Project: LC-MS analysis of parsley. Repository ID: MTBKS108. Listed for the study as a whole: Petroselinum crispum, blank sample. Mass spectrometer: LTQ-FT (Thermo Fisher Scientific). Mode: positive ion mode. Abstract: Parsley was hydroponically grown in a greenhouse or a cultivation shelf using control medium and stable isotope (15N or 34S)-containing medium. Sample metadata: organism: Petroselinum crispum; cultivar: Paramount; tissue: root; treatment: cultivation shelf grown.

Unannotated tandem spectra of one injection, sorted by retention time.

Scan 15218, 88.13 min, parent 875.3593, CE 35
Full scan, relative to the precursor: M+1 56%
459.4154; 136
469.3305; 149
503.5266; 146
509.3495; 384
515.8702; 118
522.4310; 154
531.4836; 116
606.5941; 184
612.0446; 161
627.5528; 177
636.3459; 279
643.6782; 131
645.7081; 385
655.0562; 114
670.5416; 358
699.7502; 151
725.1689; 107
733.5346; 157
737.0899; 163
755.5696; 232
757.9227; 155
801.4588; 437
802.0933; 277
804.7318; 143
815.7433; 294
816.5294; 279
817.1595; 168
826.6185; 225
830.1122; 106
839.6296; 126
840.4622; 213
843.3865; 448
845.6335; 232
848.7183; 201
854.8759; 145
857.5124; 999

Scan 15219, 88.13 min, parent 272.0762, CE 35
146.9983; 48
147.9401; 22
159.9223; 35
170.0474; 28
173.0257; 37
174.1683; 45
175.1525; 61
183.0950; 40
186.1252; 31
187.0438; 89
188.0408; 37
191.1591; 28
201.1587; 92
203.0091; 321
204.0614; 999
210.9655; 30
214.1541; 20
215.1063; 74
226.2054; 59
227.2465; 27
228.0869; 32
231.2464; 25
235.1849; 32
236.2247; 28
243.2567; 67
244.1765; 90
253.2224; 154
254.2329; 310
255.1187; 109
263.1049; 24

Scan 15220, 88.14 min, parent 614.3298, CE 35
223.2557; 229
351.2331; 191
374.6523; 177
383.4550; 199
401.2518; 200
402.2401; 195
411.3207; 180
414.1943; 207
441.5146; 400
468.2731; 224
469.4056; 157
483.2094; 209
484.3452; 172
491.2996; 185
501.5087; 150
502.4005; 155
528.8239; 176
545.5898; 228
547.6489; 155
553.3365; 268
554.6055; 396
565.0228; 367
567.2203; 254
568.0630; 194
568.6889; 162
569.6622; 162
573.2407; 228
578.9211; 253
581.3745; 531
583.3369; 247
595.4653; 712
596.5078; 999
597.4269; 505
600.5839; 245
604.8156; 375
605.5641; 192

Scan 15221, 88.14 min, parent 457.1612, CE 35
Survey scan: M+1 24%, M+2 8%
179.0658; 51
207.1994; 96
209.2063; 60
213.0902; 115
235.1977; 64
239.2818; 58
247.2286; 73
263.1989; 211
264.0259; 55
275.1349; 61
276.1877; 106
315.1251; 49
325.2544; 66
341.1120; 63
345.1205; 112
353.3630; 53
357.0903; 57
359.6790; 60
383.2769; 67
394.3946; 231
395.4330; 88
397.3732; 75
399.2881; 60
401.3909; 93
403.3015; 418
411.3797; 72
413.4214; 59
414.4530; 64
421.2752; 418
422.1908; 163
427.0367; 52
439.3511; 999
440.4706; 375
441.2968; 133
442.2086; 54
448.8774; 116

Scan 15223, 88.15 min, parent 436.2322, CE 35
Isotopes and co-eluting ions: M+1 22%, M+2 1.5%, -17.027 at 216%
267.1015; 29
400.7744; 28
401.3895; 280
417.4006; 50
418.4041; 166
419.0254; 999

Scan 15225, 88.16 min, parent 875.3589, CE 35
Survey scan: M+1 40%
367.1473; 115
372.2656; 203
401.3884; 172
433.3444; 140
459.0942; 120
491.5656; 107
513.6134; 126
517.1047; 143
523.3446; 369
527.5339; 123
533.4717; 115
548.2785; 213
565.7909; 108
603.4091; 135
624.4334; 131
636.3487; 539
666.9015; 713
684.6006; 146
685.5482; 175
693.1247; 280
702.5132; 162
726.3245; 118
727.8389; 187
737.5684; 340
747.8119; 175
787.4600; 148
789.5775; 204
811.5009; 298
814.7180; 262
815.5230; 150
817.8074; 178
825.2465; 103
827.7148; 120
839.6716; 117
857.6338; 999
858.6561; 538

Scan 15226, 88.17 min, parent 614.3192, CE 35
296.1588; 149
308.2504; 159
313.1777; 145
325.2285; 188
354.3195; 147
365.2317; 154
371.3146; 245
373.6803; 180
418.4909; 137
425.8167; 351
440.5249; 876
448.4238; 145
454.1622; 174
467.4792; 169
469.9616; 238
483.2783; 196
491.3099; 226
499.0644; 144
507.8732; 140
512.1321; 195
526.6137; 190
529.3467; 191
545.3974; 190
555.4147; 286
556.3819; 266
564.6531; 320
565.5231; 212
567.6765; 218
569.6392; 556
578.0714; 251
581.7757; 321
583.3423; 406
595.4058; 999
596.3565; 794
597.1401; 385
600.1698; 230

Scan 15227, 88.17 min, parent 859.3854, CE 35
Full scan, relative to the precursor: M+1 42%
308.8961; 68
383.2364; 164
384.6942; 106
397.1904; 158
419.8156; 216
441.3077; 999
444.4893; 149
491.3748; 75
527.2031; 77
568.4343; 70
576.0147; 125
589.4656; 152
604.4460; 127
650.9486; 167
651.6242; 273
668.3306; 77
671.5723; 69
674.4271; 97
697.6656; 186
715.8118; 115
726.7224; 73
730.3036; 163
731.5309; 72
738.7579; 72
756.1020; 237
772.0753; 75
772.7836; 147
781.7155; 106
812.7827; 81
813.6591; 141
814.3419; 120
820.3990; 131
823.8016; 95
825.2081; 89
841.3776; 514
842.3747; 257

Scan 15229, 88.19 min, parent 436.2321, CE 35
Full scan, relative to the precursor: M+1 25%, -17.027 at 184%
267.1412; 20
401.2254; 252
417.4795; 51
418.9406; 999

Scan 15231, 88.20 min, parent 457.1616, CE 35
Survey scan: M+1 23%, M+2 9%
143.0374; 79
179.0045; 74
192.1559; 70
194.9996; 79
208.1503; 70
247.1978; 94
248.0782; 101
254.2251; 119
255.2345; 138
263.1982; 72
275.2048; 232
287.3057; 85
295.0332; 75
314.8283; 96
321.0688; 71
331.1182; 94
345.4036; 96
379.1350; 126
383.2310; 171
396.3269; 74
402.7816; 239
403.3965; 810
404.7552; 72
407.1841; 96
410.0793; 168
411.3402; 107
413.2796; 168
415.0600; 80
419.2694; 93
420.4977; 115
421.1989; 641
427.4268; 211
434.2687; 77
438.3563; 999
439.2792; 888
448.2269; 88

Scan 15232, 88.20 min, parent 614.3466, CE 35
263.0820; 89
349.0031; 160
351.1533; 110
367.0714; 179
371.4299; 178
399.3776; 142
404.8743; 171
428.2557; 116
431.7074; 203
438.2850; 135
440.9914; 649
447.5370; 120
469.4351; 138
475.4529; 117
483.5903; 132
498.4385; 146
511.4134; 123
525.7673; 114
527.6038; 112
539.2343; 89
545.6740; 234
553.2655; 446
554.5212; 246
555.6824; 207
565.3752; 194
567.7021; 174
568.6281; 196
570.5675; 95
578.5521; 214
579.3087; 90
582.3181; 135
583.5410; 172
595.1141; 401
596.1529; 999
596.9310; 496
597.6710; 135

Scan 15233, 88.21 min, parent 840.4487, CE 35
334.2855; 143
346.2197; 48
447.3957; 73
534.5525; 20
576.2280; 54
598.3876; 999
693.3501; 29
765.3210; 21
821.9561; 35
822.7141; 27

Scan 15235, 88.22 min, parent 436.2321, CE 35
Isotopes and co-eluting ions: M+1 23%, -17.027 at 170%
267.1213; 33
401.3249; 246
417.3573; 42
418.9517; 999

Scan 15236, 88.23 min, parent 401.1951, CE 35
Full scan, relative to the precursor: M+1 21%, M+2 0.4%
128.0766; 190
129.0338; 178
131.0173; 254
141.0005; 485
145.1313; 197
153.0547; 258
155.0591; 786
159.0490; 228
166.9943; 259
169.0726; 502
171.0035; 214
183.0602; 306
185.1460; 194
195.0742; 220
197.1689; 243
199.0894; 215
211.1089; 440
213.1243; 221
215.1424; 372
225.1491; 400
229.1785; 443
243.0599; 547
255.1522; 257
263.0930; 324
271.1795; 173
283.1965; 419
285.2508; 185
303.1395; 401
313.1969; 914
314.1971; 229
317.0735; 837
331.2335; 420
339.1859; 431
355.2232; 377
383.1942; 999
384.2300; 243

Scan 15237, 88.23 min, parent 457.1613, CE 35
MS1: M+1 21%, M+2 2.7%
131.1629; 107
160.9138; 111
201.2345; 100
203.0561; 156
211.2101; 152
248.2149; 115
257.1277; 165
259.1723; 129
263.2993; 307
267.2730; 148
274.8925; 337
276.2314; 114
327.2372; 156
331.3096; 110
357.3876; 155
358.7237; 155
368.1530; 183
369.3370; 116
373.3710; 96
382.1879; 99
383.1042; 137
385.1612; 226
398.2573; 181
400.4738; 97
403.3543; 999
409.9021; 218
410.6931; 117
414.4196; 127
415.7179; 135
421.2846; 866
427.4826; 277
428.4014; 187
429.4325; 194
438.2902; 965
439.3481; 919
440.2417; 172

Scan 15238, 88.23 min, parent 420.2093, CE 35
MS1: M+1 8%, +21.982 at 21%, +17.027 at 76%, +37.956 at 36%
123.0226; 44
133.0460; 42
150.9644; 583
152.0449; 89
169.0506; 283
170.1059; 57
189.1119; 53
195.0148; 42
207.1817; 98
208.2016; 51
221.0567; 70
231.0397; 884
232.1252; 163
243.2231; 51
249.1363; 48
255.0992; 227
277.1341; 43
281.2465; 44
295.2363; 52
301.2845; 44
307.3355; 83
321.0677; 46
323.2957; 45
324.3347; 48
345.3599; 98
359.2372; 61
360.3504; 102
363.2901; 66
383.1321; 43
384.1665; 49
388.3490; 54
391.2984; 49
401.3496; 666
402.2978; 999
403.4287; 58
410.9024; 56

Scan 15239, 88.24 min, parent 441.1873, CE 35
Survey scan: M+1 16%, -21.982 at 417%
195.0115; 29
198.9411; 95
213.2439; 24
214.8220; 23
237.2024; 34
250.2527; 23
295.1805; 24
297.1379; 26
298.8313; 31
303.0570; 116
309.0591; 33
311.1813; 81
313.0215; 23
315.2033; 37
325.0991; 27
351.2574; 26
353.3626; 32
365.3817; 39
367.3085; 71
367.9692; 52
369.3906; 26
379.6828; 26
381.1661; 258
383.4612; 28
394.4345; 48
395.4041; 52
397.3553; 31
399.2717; 25
405.3318; 35
411.0986; 26
412.8303; 45
418.0005; 27
422.3405; 175
423.3180; 999
432.2782; 28
432.9659; 27

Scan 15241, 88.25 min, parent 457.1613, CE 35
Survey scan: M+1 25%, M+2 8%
145.1244; 66
201.0810; 112
208.1639; 78
219.0781; 76
223.1026; 97
229.1961; 115
247.2761; 72
263.1103; 179
265.1326; 71
275.2349; 117
285.3019; 76
297.2499; 91
311.2715; 83
325.3042; 76
343.2675; 88
361.2460; 75
369.2076; 76
371.3379; 71
375.4074; 123
393.1656; 81
396.2832; 66
397.2174; 133
403.4032; 708
407.3503; 73
408.4737; 76
409.4947; 87
411.4736; 117
414.6848; 132
416.1994; 74
421.2928; 812
425.3062; 115
426.8183; 231
429.4055; 107
438.4063; 494
439.3408; 999
442.4730; 133

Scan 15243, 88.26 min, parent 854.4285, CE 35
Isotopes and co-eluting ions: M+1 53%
318.1087; 128
323.2032; 155
453.3347; 88
505.1614; 162
546.5026; 300
547.5256; 375
591.6662; 120
612.3568; 93
619.3776; 93
622.4400; 133
633.2956; 122
649.4102; 89
661.4813; 126
692.3370; 395
693.4575; 340
696.6723; 128
706.6507; 98
707.5298; 278
708.3762; 140
710.2842; 128
722.6516; 117
723.3712; 90
724.4102; 999
725.4538; 206
760.5622; 123
778.6028; 264
779.5008; 275
786.5596; 109
796.1656; 129
800.7650; 90
809.7346; 478
810.6102; 128
812.5214; 111
826.1779; 96
835.5977; 596
836.5679; 823

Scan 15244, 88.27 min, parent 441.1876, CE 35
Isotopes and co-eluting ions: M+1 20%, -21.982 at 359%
179.1712; 35
191.1245; 84
199.0438; 223
248.2313; 35
251.2175; 51
253.1348; 41
274.0089; 33
284.3288; 38
288.2658; 32
303.2483; 136
311.2298; 60
315.1855; 55
327.1969; 53
342.2756; 32
351.7136; 31
353.2905; 40
355.2163; 35
357.2230; 46
365.3597; 59
367.6840; 222
377.3067; 33
380.2695; 40
381.2430; 361
383.3419; 47
385.7930; 71
394.4291; 31
395.2545; 125
396.3499; 42
404.8564; 62
409.4322; 35
412.1420; 80
413.2047; 54
414.4171; 40
422.7325; 515
423.3897; 999
432.1850; 50

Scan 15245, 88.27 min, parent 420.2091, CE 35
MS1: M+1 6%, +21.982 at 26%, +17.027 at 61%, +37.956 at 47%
133.0652; 32
151.0619; 307
151.9938; 64
169.0842; 85
170.0646; 33
179.0321; 29
207.1585; 54
211.2532; 33
221.0221; 42
231.0312; 401
232.0863; 108
255.1243; 134
255.8150; 40
258.1696; 28
273.3002; 32
307.1575; 43
317.2856; 29
319.3780; 45
321.3263; 44
322.2535; 46
331.3922; 27
345.2351; 38
359.2492; 43
360.3350; 51
361.3585; 66
363.2358; 45
374.3676; 32
375.2533; 81
378.3426; 34
389.0736; 31
390.9554; 39
392.3115; 58
401.4119; 325
402.3089; 999
403.0831; 60
411.8708; 30

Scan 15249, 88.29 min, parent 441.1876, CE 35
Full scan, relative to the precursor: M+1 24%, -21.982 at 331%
181.1388; 44
193.0964; 45
198.9145; 143
237.1532; 65
245.2700; 46
248.0669; 56
276.7455; 37
290.1391; 41
293.2835; 40
295.2733; 52
298.2817; 39
299.2121; 60
302.1951; 35
303.1298; 70
311.1730; 55
321.2562; 32
339.2354; 40
351.4128; 40
353.2246; 32
363.3379; 33
365.3719; 51
367.1054; 82
367.9398; 135
373.2246; 34
379.3361; 59
380.2377; 49
381.4001; 375
383.3069; 77
385.8984; 47
395.3313; 51
405.1067; 113
412.4361; 75
413.4889; 85
422.3204; 269
423.3016; 999
424.2480; 54

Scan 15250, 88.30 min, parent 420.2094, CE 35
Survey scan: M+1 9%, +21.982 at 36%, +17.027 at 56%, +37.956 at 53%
151.0609; 336
152.0724; 51
169.0576; 200
189.1915; 38
207.2269; 43
213.1738; 45
221.1989; 50
231.0211; 493
231.9939; 99
247.1245; 39
255.0947; 170
258.2625; 47
271.2680; 53
273.1126; 56
293.2841; 48
300.2285; 45
301.2724; 39
323.3315; 55
329.4009; 53
330.3351; 46
331.2853; 78
345.3646; 61
359.1888; 67
360.3330; 93
361.3069; 62
363.0180; 115
373.4095; 43
383.3022; 53
384.3768; 49
385.2447; 38
388.3597; 46
391.2412; 105
392.4602; 70
401.2210; 371
402.2980; 999
403.2179; 55

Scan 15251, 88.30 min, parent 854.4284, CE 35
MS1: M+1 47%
306.1692; 97
319.2435; 113
351.4106; 119
421.4596; 96
451.2593; 125
503.4186; 96
504.4609; 99
531.5040; 164
545.4641; 225
546.4619; 330
547.5815; 330
580.4623; 228
593.5511; 98
620.5102; 149
621.5068; 98
656.9517; 136
691.4203; 100
692.4191; 312
693.4093; 207
706.6331; 139
707.4129; 563
723.8152; 589
724.5222; 910
725.6614; 280
738.7803; 158
749.3745; 113
763.9655; 146
778.7181; 248
793.7346; 104
808.6072; 174
818.5435; 199
821.9336; 185
822.6378; 190
831.3105; 102
835.6568; 906
836.6172; 999

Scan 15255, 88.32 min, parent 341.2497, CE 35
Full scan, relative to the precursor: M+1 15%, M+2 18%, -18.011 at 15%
121.0730; 60
135.0613; 46
143.1073; 23
157.0341; 26
173.0105; 25
187.0980; 30
247.2582; 81
259.2264; 27
299.2859; 45
305.2023; 41
323.2120; 999

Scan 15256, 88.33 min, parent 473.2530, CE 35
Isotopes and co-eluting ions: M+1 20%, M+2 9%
175.0534; 136
191.1142; 200
193.1668; 293
199.1530; 118
201.0798; 162
213.0996; 128
217.2500; 206
227.1010; 129
229.0925; 175
231.2840; 152
245.2494; 163
255.2096; 143
269.2569; 126
273.2518; 228
311.1616; 201
315.1749; 135
325.3110; 183
339.3761; 188
340.2355; 225
343.2668; 149
347.4239; 123
353.2298; 253
363.2823; 150
367.1273; 185
368.2896; 139
381.4278; 537
385.2862; 136
395.3581; 179
399.3497; 128
409.1097; 129
413.3190; 214
423.2269; 163
437.2780; 170
439.4910; 269
454.2829; 240
455.2985; 999

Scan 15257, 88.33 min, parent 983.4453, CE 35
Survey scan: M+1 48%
275.2227; 24
286.1516; 38
320.1619; 76
326.2046; 22
364.0420; 24
404.4247; 45
427.4086; 33
455.4512; 32
457.4478; 28
473.3378; 47
475.4900; 28
493.3558; 61
540.6577; 22
542.4655; 42
544.2906; 59
560.3250; 28
562.2905; 367
576.4052; 62
594.4237; 41
596.5300; 22
689.2836; 36
691.5338; 112
707.4043; 31
790.4945; 23
818.5575; 505
835.9155; 67
836.6685; 361
844.5250; 25
853.9606; 55
854.5944; 91
921.0972; 30
921.8187; 42
947.2561; 37
948.5314; 45
964.9658; 215
965.5659; 999

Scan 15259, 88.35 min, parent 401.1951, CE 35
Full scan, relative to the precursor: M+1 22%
128.9675; 225
131.0746; 218
141.0038; 447
144.9851; 256
151.1028; 260
153.0872; 364
155.0083; 760
159.0256; 251
167.0492; 321
169.0228; 570
173.0929; 214
180.9953; 196
183.0064; 301
195.1543; 239
197.0950; 376
199.1422; 239
201.1973; 203
211.1264; 431
213.1862; 257
215.0970; 462
225.1407; 398
229.1142; 448
243.1638; 596
255.2061; 207
263.0645; 339
267.2381; 213
283.2591; 545
285.2621; 215
303.1038; 464
313.2971; 952
317.1528; 731
331.3002; 432
339.2951; 478
341.2603; 243
355.2086; 664
383.2191; 999

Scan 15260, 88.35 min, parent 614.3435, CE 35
207.2221; 138
208.1977; 217
251.2617; 162
299.1962; 201
307.2318; 162
351.1718; 149
367.3470; 175
381.1252; 150
399.0077; 133
411.2505; 211
415.3969; 136
418.3044; 133
426.4065; 133
430.1652; 317
444.2419; 142
459.4064; 225
468.3365; 226
505.2309; 229
506.5224; 163
525.5937; 221
537.3072; 227
538.4677; 139
544.9509; 432
550.3362; 157
563.5195; 265
565.3214; 159
567.6704; 473
570.7442; 219
577.4269; 329
578.5170; 330
581.4467; 203
595.3970; 999
596.1941; 939
596.9529; 541
597.8213; 207
605.1505; 237

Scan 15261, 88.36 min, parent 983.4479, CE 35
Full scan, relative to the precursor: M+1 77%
353.9870; 32
364.1531; 32
404.3081; 49
446.1393; 24
457.4550; 26
471.3700; 35
473.3074; 70
475.2975; 79
493.1324; 78
516.3478; 31
542.2372; 32
544.4744; 72
562.3602; 463
574.3083; 32
576.4741; 71
596.3434; 33
601.8918; 30
602.7176; 24
689.2821; 52
691.2161; 152
808.7452; 28
809.7073; 25
818.5916; 539
836.4254; 585
837.1633; 40
853.4464; 51
854.3861; 143
865.6578; 30
899.6105; 31
903.6343; 46
921.7103; 61
927.4786; 24
947.7273; 56
964.7920; 73
965.4935; 999
967.5413; 24

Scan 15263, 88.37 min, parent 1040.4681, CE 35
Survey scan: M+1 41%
343.8385; 68
377.1418; 185
401.4943; 72
402.2209; 66
404.4139; 70
447.1023; 68
475.3821; 158
476.7223; 98
479.5677; 69
491.2124; 97
501.7245; 73
525.2711; 85
533.3281; 58
544.4562; 84
601.4440; 358
619.3116; 275
633.8344; 70
665.4156; 89
673.1338; 105
685.4691; 69
692.3561; 75
748.4150; 297
782.5032; 68
790.3898; 56
833.9921; 62
847.2417; 57
857.6814; 70
875.4977; 800
893.5698; 985
911.5375; 369
960.5533; 59
965.2726; 198
1004.5173; 173
1011.6659; 68
1021.7439; 311
1022.5939; 999

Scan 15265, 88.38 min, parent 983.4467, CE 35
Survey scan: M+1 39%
282.9556; 27
286.0002; 27
302.3185; 31
319.3303; 31
344.2346; 34
404.2227; 47
473.2065; 42
475.3512; 81
491.3943; 33
493.3188; 96
543.0734; 33
544.4373; 63
562.3199; 390
576.2568; 35
578.4442; 40
596.4417; 53
618.4449; 34
673.4182; 29
676.0924; 25
688.9692; 37
691.4131; 91
707.1962; 61
725.1578; 61
817.6672; 39
818.6005; 621
835.7052; 130
836.4270; 616
850.4624; 26
853.5227; 23
854.3578; 158
893.3073; 25
921.5421; 82
944.3234; 24
947.3291; 41
964.2151; 39
965.5133; 999

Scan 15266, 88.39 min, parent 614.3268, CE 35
221.1026; 156
237.0550; 161
249.2692; 152
367.4102; 262
404.9664; 242
407.4199; 212
417.3416; 210
441.0758; 206
445.0552; 255
445.8589; 205
456.7806; 189
463.6569; 159
467.3354; 157
483.3185; 268
511.3028; 161
515.4083; 184
521.4033; 217
522.2339; 235
523.5488; 231
525.2653; 514
529.3686; 198
539.8177; 482
545.4517; 185
550.1636; 151
553.4938; 341
554.3542; 251
561.2610; 194
565.3957; 302
567.8907; 194
578.7307; 158
582.1584; 342
583.3121; 211
587.8892; 228
595.5542; 948
596.4529; 999
604.3923; 163

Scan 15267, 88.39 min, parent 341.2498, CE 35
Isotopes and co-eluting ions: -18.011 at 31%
121.0570; 38
135.0310; 41
157.1351; 22
247.2081; 56
259.2021; 29
299.3017; 31
305.2175; 43
323.2684; 999

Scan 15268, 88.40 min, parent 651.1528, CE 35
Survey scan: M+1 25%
271.1498; 999
403.2729; 31
409.3109; 31
433.2168; 70
439.2944; 21
474.8113; 23
501.2365; 29
519.2068; 570
565.2092; 84
590.6376; 26
619.2580; 36
632.4809; 81
633.5391; 84

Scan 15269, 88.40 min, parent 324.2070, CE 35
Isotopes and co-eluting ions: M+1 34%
212.0492; 33
268.1695; 999

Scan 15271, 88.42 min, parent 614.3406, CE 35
222.2505; 71
235.1176; 78
325.3797; 75
335.1344; 78
341.0126; 170
365.3645; 75
369.3575; 98
391.3367; 187
428.1923; 80
439.4298; 84
441.5108; 71
472.1707; 73
484.4222; 77
500.3310; 103
510.5352; 87
514.5895; 84
523.1163; 77
525.3705; 86
534.7540; 82
538.4811; 80
545.4448; 91
553.6960; 168
555.3623; 117
564.9976; 359
569.3958; 124
571.4648; 147
573.6485; 194
578.3774; 89
579.3461; 77
581.9749; 138
582.6964; 224
583.5482; 82
595.3710; 582
596.5535; 999
597.4022; 195
604.6487; 330

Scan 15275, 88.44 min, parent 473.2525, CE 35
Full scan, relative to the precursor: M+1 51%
158.9955; 154
173.1089; 115
175.1060; 138
193.1191; 222
199.0855; 110
203.0152; 133
209.0564; 138
213.0070; 114
217.1929; 150
227.1865; 132
229.1216; 107
231.2714; 104
245.1344; 213
279.1735; 144
296.2341; 129
297.3000; 194
315.3182; 132
321.2985; 133
323.3424; 135
325.3181; 230
335.1590; 109
349.4139; 104
363.4087; 155
367.2343; 333
368.3273; 182
377.3616; 127
381.3553; 393
395.1435; 234
399.4466; 211
423.1275; 200
437.3612; 156
439.3330; 131
441.2328; 173
445.7924; 133
454.3316; 322
455.4069; 999

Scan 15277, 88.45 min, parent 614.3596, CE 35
250.9708; 155
292.7551; 111
337.0444; 107
346.1370; 317
356.2165; 111
404.9946; 248
413.4988; 112
419.3710; 190
425.3835; 105
437.0856; 159
450.3466; 134
453.2736; 201
457.3392; 107
465.3892; 126
467.3485; 150
484.4417; 145
527.6249; 104
538.2809; 106
545.5333; 125
548.5242; 111
551.5884; 106
552.4595; 310
553.3581; 242
555.2716; 175
565.2172; 225
567.6239; 177
568.5512; 119
577.3395; 119
578.5771; 184
579.6435; 147
583.2687; 133
586.7776; 104
595.6447; 999
596.5869; 579
597.3694; 235
598.4183; 119

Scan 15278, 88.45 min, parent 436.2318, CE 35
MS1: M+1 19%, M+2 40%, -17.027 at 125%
138.0362; 105
166.0344; 36
171.0197; 30
179.1726; 27
183.0391; 36
184.0693; 54
193.1835; 321
199.1112; 32
209.1999; 30
210.9469; 173
227.0167; 966
229.0112; 29
268.1748; 32
279.0865; 29
308.1338; 72
323.2651; 33
324.3586; 32
326.0348; 229
349.1707; 36
351.2654; 52
374.3577; 58
376.1743; 999
377.1750; 69
378.4593; 39
379.3835; 43
391.1416; 88
392.2569; 315
393.2499; 87
394.4027; 34
396.2139; 31
401.1808; 68
402.4088; 90
403.9362; 607
409.0651; 80
418.5020; 323
428.2711; 31
